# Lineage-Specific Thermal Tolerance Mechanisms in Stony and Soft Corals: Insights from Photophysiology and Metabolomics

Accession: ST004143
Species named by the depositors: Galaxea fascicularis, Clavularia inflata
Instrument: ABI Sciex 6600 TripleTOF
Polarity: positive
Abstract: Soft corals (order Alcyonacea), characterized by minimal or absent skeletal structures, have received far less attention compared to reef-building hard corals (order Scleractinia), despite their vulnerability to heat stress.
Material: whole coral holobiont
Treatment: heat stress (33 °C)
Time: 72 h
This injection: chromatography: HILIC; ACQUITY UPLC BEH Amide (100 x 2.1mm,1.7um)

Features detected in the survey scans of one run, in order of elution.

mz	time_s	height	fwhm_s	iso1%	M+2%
546.401	59	1.1e7	12	37	7
488.395	59	3.2e6	4	-	-
428.365	59	3.0e6	5	-	-
97.040	59	2.8e6	5	-	-
176.985	59	2.8e6	12	-	-
618.458	59	2.0e6	3	-	-
957.558	59	1.1e6	6	-	-
781.638	59	9.0e5	14	-	-
970.554	59	8.4e5	7	-	-
429.373	59	5.1e6	4	29	-
100.076	59	4.3e6	9	-	-
228.087	59	3.3e6	6	-	-
604.442	59	1.8e6	4	-	-
626.424	59	1.8e6	5	-	-
561.417	59	1.6e6	7	-	-
151.087	59	1.3e6	39	-	-
279.196	59	1.3e6	7	-	-
619.419	59	1.1e6	3	-	-
621.416	59	1.1e6	8	-	-
569.384	60	2.6e6	12	-	-
579.189	60	1.6e6	10	-	-
210.076	60	1.4e6	7	-	-
109.029	60	9.8e5	5	-	-
127.058	60	8.9e5	3	-	-
346.332	60	8.2e5	5	-	-
353.269	60	1.1e7	7	26	-
586.556	60	2.5e6	19	-	-
108.045	60	2.1e6	5	-	-
628.383	60	1.7e6	5	-	-
406.353	60	1.5e6	11	-	-
130.086	60	1.1e6	5	-	-
249.149	60	9.3e5	5	-	-
290.069	60	8.6e5	4	-	-
445.335	61	1.5e6	14	-	-
576.412	61	1.1e6	3	-	-
766.619	62	1.0e7	20	52	13
598.395	62	1.4e6	5	-	-
341.233	62	1.1e6	3	-	-
304.235	62	8.6e5	7	-	-
137.071	62	8.8e6	24	-	-
322.246	62	4.5e6	9	-	-
79.021	62	2.1e6	5	-	-
753.608	62	1.6e6	13	-	-
293.247	62	1.1e6	7	-	-
738.589	62	1.1e6	10	-	-
554.494	62	1.1e6	8	-	-
275.237	62	1.1e6	7	-	-
130.061	62	8.9e5	3	-	-
604.567	63	4.2e6	18	46	-
388.241	63	1.6e6	12	-	-
735.561	63	1.1e6	20	-	-
587.560	63	1.1e6	14	-	-
360.375	63	1.0e6	5	-	-
449.199	63	8.8e5	8	-	-
87.092	64	1.9e6	70	-	-
173.107	64	1.4e6	79	-	-
573.508	64	1.2e6	19	-	-
190.134	64	1.1e6	14	-	-
165.102	64	9.6e5	24	-	-
774.549	64	8.1e5	15	-	-
356.352	64	1.1e7	7	26	-
752.604	64	3.0e6	18	-	-
126.066	64	1.8e6	73	-	-
363.253	64	1.4e6	38	-	-
590.551	64	1.3e6	16	-	-
448.270	64	9.4e5	3	-	-
278.123	64	8.2e5	3	-	-
317.211	65	1.0e7	9	25	-
884.555	65	1.5e6	9	-	-
784.625	65	1.4e6	9	-	-
219.138	65	1.0e6	7	-	-
187.148	65	8.1e5	8	-	-
351.217	66	8.8e6	5	19	-
333.206	66	6.0e6	6	29	-
451.234	66	6.0e6	6	23	-
253.145	66	4.3e6	30	-	-
125.071	66	3.0e6	78	-	-
433.223	66	2.2e6	5	-	-
373.199	66	2.1e6	7	-	-
780.635	66	1.5e6	24	-	-
337.238	66	1.4e6	11	-	-
400.379	66	1.4e6	5	-	-
204.124	66	1.1e6	49	-	-
89.071	66	1.0e6	17	-	-
120.081	66	9.3e5	11	-	-
215.143	66	9.0e5	6	-	-
944.579	66	8.8e5	8	-	-
311.237	66	8.6e5	8	-	-
179.093	66	8.2e5	6	-	-
141.102	66	8.2e5	15	-	-
305.211	66	3.9e6	5	-	-
530.493	66	1.9e6	14	-	-
357.204	66	1.4e6	11	-	-
455.316	66	9.2e5	6	-	-
721.544	66	8.3e5	7	-	-
269.069	66	8.3e5	4	-	-
391.130	66	8.2e5	3	-	-
134.081	67	2.4e6	7	-	-
170.092	67	1.7e6	7	-	-
254.153	67	1.5e6	13	-	-
255.053	67	1.5e6	6	-	-
535.289	67	1.2e6	6	-	-
318.242	67	1.1e6	18	-	-
332.221	67	9.6e5	16	-	-
195.123	67	9.0e5	4	-	-
369.148	68	6.2e6	6	20	-
187.108	68	5.7e6	7	-	-
123.055	68	3.8e6	5	-	-
548.504	68	2.8e6	13	45	-
398.327	68	2.8e6	12	30	-
180.069	68	2.4e6	7	-	-
435.324	68	2.0e6	9	-	-
177.077	68	8.9e5	20	-	-
710.557	68	9.0e6	13	47	-
438.334	68	4.8e6	7	19	-
813.578	68	4.5e6	5	37	-
421.308	68	3.8e6	9	-	-
415.259	68	2.1e6	8	-	-
402.394	68	1.8e6	7	-	-
467.210	68	1.7e6	11	-	-
293.161	68	1.5e6	9	-	-
276.269	68	1.4e6	14	-	-
465.346	68	1.1e6	7	-	-
165.077	68	9.4e5	7	-	-
553.388	68	9.2e5	5	-	-
434.254	68	8.0e5	7	-	-
229.195	68	7.9e5	8	-	-
378.166	69	5.4e6	7	20	-
451.329	69	3.0e6	6	-	-
158.081	69	1.7e6	7	-	-
450.335	69	1.6e6	8	-	-
601.520	69	1.5e6	9	-	-
345.242	69	1.3e6	7	-	-
321.279	69	1.0e6	7	-	-
429.274	70	1.1e7	7	25	-
155.010	70	1.1e7	8	-	-
879.573	70	6.5e6	21	36	-
410.303	70	3.8e6	8	-	-
160.087	70	3.1e6	75	-	-
403.284	70	3.0e6	10	-	-
208.064	70	2.5e6	7	-	-
187.098	70	2.5e6	62	-	-
123.067	70	2.2e6	76	-	-
401.243	70	2.2e6	9	-	-
121.076	70	2.1e6	73	-	-
213.113	70	2.0e6	83	-	-
172.087	70	2.0e6	70	-	-
448.319	70	1.9e6	7	-	-
161.107	70	1.8e6	97	-	-
174.077	70	1.7e6	77	-	-
202.109	70	1.7e6	75	-	-
186.103	70	1.7e6	61	-	-
119.061	70	1.6e6	30	-	-
110.097	70	1.5e6	24	-	-
451.256	70	1.5e6	8	-	-
201.088	70	1.2e6	58	-	-
799.563	70	1.2e6	4	-	-
750.547	70	1.2e6	28	-	-
316.321	70	1.2e6	7	-	-
445.248	70	1.1e6	9	-	-
212.093	70	1.0e6	20	-	-
467.230	70	1.0e6	4	-	-
176.082	70	9.6e5	4	-	-
113.107	70	9.3e5	5	-	-
582.364	70	8.9e5	5	-	-
325.237	70	8.8e5	5	-	-
111.075	70	8.6e5	15	-	-
240.124	70	8.6e5	7	-	-
212.118	70	8.5e5	5	-	-
374.363	70	4.6e6	7	27	-
163.098	70	4.2e6	80	-	-
96.956	70	3.6e6	7	-	-
396.287	70	3.2e6	9	-	-
88.514	70	2.8e6	5	-	-
176.093	70	2.5e6	42	-	-
176.118	70	2.5e6	77	-	-
173.082	70	2.4e6	77	-	-
96.081	70	2.2e6	73	-	-
162.077	70	1.9e6	88	-	-
222.080	70	1.8e6	9	-	-
311.222	70	1.6e6	8	-	-
163.087	70	1.5e6	84	-	-
159.067	70	1.3e6	98	-	-
728.568	70	1.2e6	14	-	-
163.123	70	1.2e6	54	-	-
175.123	70	1.1e6	21	-	-
227.129	70	1.0e6	11	-	-
316.227	70	8.3e5	3	-	-
531.497	70	8.2e5	7	-	-
696.541	71	3.3e6	15	51	-
108.081	71	2.7e6	83	-	-
184.087	71	1.1e6	26	-	-
283.227	71	1.0e6	11	-	-
213.087	71	1.0e6	13	-	-
757.581	71	9.7e5	19	-	-
101.107	71	8.5e5	5	-	-
878.569	72	1.1e7	24	-	-
289.180	72	1.5e6	41	-	-
460.327	72	1.4e6	6	-	-
587.504	72	1.2e6	13	-	-
